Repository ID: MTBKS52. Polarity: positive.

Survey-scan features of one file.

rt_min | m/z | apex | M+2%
17.16 | 585.467 | 3.0e1 | -
17.16 | 726.616 | 2.9e1 | -
17.16 | 802.716 | 2.8e1 | -
17.16 | 537.872 | 2.7e1 | -
17.17 | 603.516 | 5.0e1 | -
17.17 | 642.542 | 4.7e1 | -
17.17 | 656.560 | 4.4e1 | -
17.17 | 215.119 | 3.4e1 | -
17.17 | 561.476 | 3.3e1 | -
17.17 | 494.427 | 2.4e1 | -
17.17 | 709.554 | 2.3e1 | -
17.17 | 574.479 | 5.1e1 | -
17.17 | 657.542 | 4.3e1 | -
17.17 | 534.458 | 4.1e1 | -
17.17 | 573.471 | 3.3e1 | -
17.17 | 601.487 | 3.3e1 | -
17.17 | 549.464 | 3.3e1 | -
17.17 | 703.611 | 2.8e1 | -
17.17 | 853.390 | 1.9e1 | -
17.18 | 700.621 | 4.1e1 | -
17.18 | 400.291 | 2.8e1 | -
17.18 | 498.464 | 2.8e1 | -
17.19 | 933.448 | 2.1e1 | -
17.20 | 621.550 | 5.6e1 | -
17.20 | 551.483 | 5.1e1 | -
17.20 | 859.539 | 5.1e1 | -
17.20 | 583.551 | 4.9e1 | -
17.20 | 600.498 | 4.6e1 | -
17.20 | 717.633 | 3.4e1 | -
17.20 | 641.504 | 3.3e1 | -
17.20 | 691.631 | 3.2e1 | -
17.21 | 589.496 | 4.2e1 | -
17.21 | 716.648 | 4.1e1 | -
17.21 | 732.654 | 3.6e1 | -
17.21 | 530.811 | 2.2e1 | -
17.21 | 875.620 | 1.5e1 | -
17.22 | 670.570 | 5.0e1 | -
17.22 | 614.503 | 4.8e1 | -
17.22 | 859.528 | 4.3e1 | -
17.22 | 496.462 | 2.4e1 | -
17.22 | 275.153 | 1.4e1 | -
17.23 | 607.532 | 5.8e1 | -
17.23 | 593.529 | 5.7e1 | -
17.23 | 644.558 | 5.7e1 | -
17.23 | 628.535 | 5.4e1 | -
17.23 | 686.597 | 5.4e1 | -
17.23 | 704.636 | 4.7e1 | -
17.23 | 273.158 | 4.5e1 | -
17.23 | 469.895 | 4.1e1 | -
17.23 | 229.136 | 3.3e1 | -
17.23 | 498.859 | 2.9e1 | -
17.23 | 532.438 | 2.4e1 | -
17.23 | 773.735 | 2.3e1 | -
17.23 | 647.574 | 5.2e1 | -
17.23 | 577.503 | 4.6e1 | -
17.23 | 560.482 | 4.3e1 | -
17.23 | 698.590 | 3.7e1 | -
17.23 | 464.346 | 2.7e1 | -
17.23 | 444.313 | 2.5e1 | -
17.23 | 530.795 | 2.4e1 | -
17.23 | 576.367 | 1.8e1 | -
17.23 | 480.409 | 1.5e1 | -
17.23 | 391.257 | 1.3e1 | -
17.24 | 702.625 | 5.1e1 | -
17.24 | 758.665 | 4.3e1 | -
17.24 | 687.589 | 4.2e1 | -
17.24 | 677.619 | 4.1e1 | -
17.24 | 531.343 | 4.0e1 | -
17.24 | 584.573 | 3.7e1 | -
17.24 | 572.469 | 3.5e1 | -
17.24 | 523.462 | 2.9e1 | -
17.24 | 519.423 | 2.3e1 | -
17.25 | 621.568 | 5.7e1 | -
17.25 | 565.506 | 5.5e1 | -
17.25 | 628.526 | 5.2e1 | -
17.25 | 682.592 | 5.2e1 | -
17.25 | 512.482 | 4.2e1 | -
17.25 | 681.651 | 3.5e1 | -
17.25 | 496.451 | 2.8e1 | -
17.25 | 666.768 | 1.8e1 | -
17.26 | 642.536 | 4.9e1 | -
17.26 | 684.568 | 4.8e1 | -
17.26 | 487.324 | 4.7e1 | -
17.26 | 551.494 | 4.5e1 | -
17.26 | 657.538 | 4.0e1 | -
17.26 | 541.518 | 2.1e1 | -
17.27 | 625.586 | 4.4e1 | -
17.27 | 526.498 | 4.0e1 | -
17.27 | 146.980 | 2.8e1 | -
17.27 | 685.591 | 2.6e1 | -
17.27 | 452.382 | 2.2e1 | -
17.27 | 569.803 | 1.8e1 | -
17.28 | 413.251 | 5.3e1 | -
17.28 | 522.463 | 5.3e1 | -
17.28 | 659.572 | 3.9e1 | -
17.28 | 736.678 | 3.2e1 | -
17.28 | 643.534 | 5.1e1 | -
17.28 | 549.457 | 3.2e1 | -
17.28 | 561.467 | 3.1e1 | -
17.28 | 671.559 | 3.1e1 | -
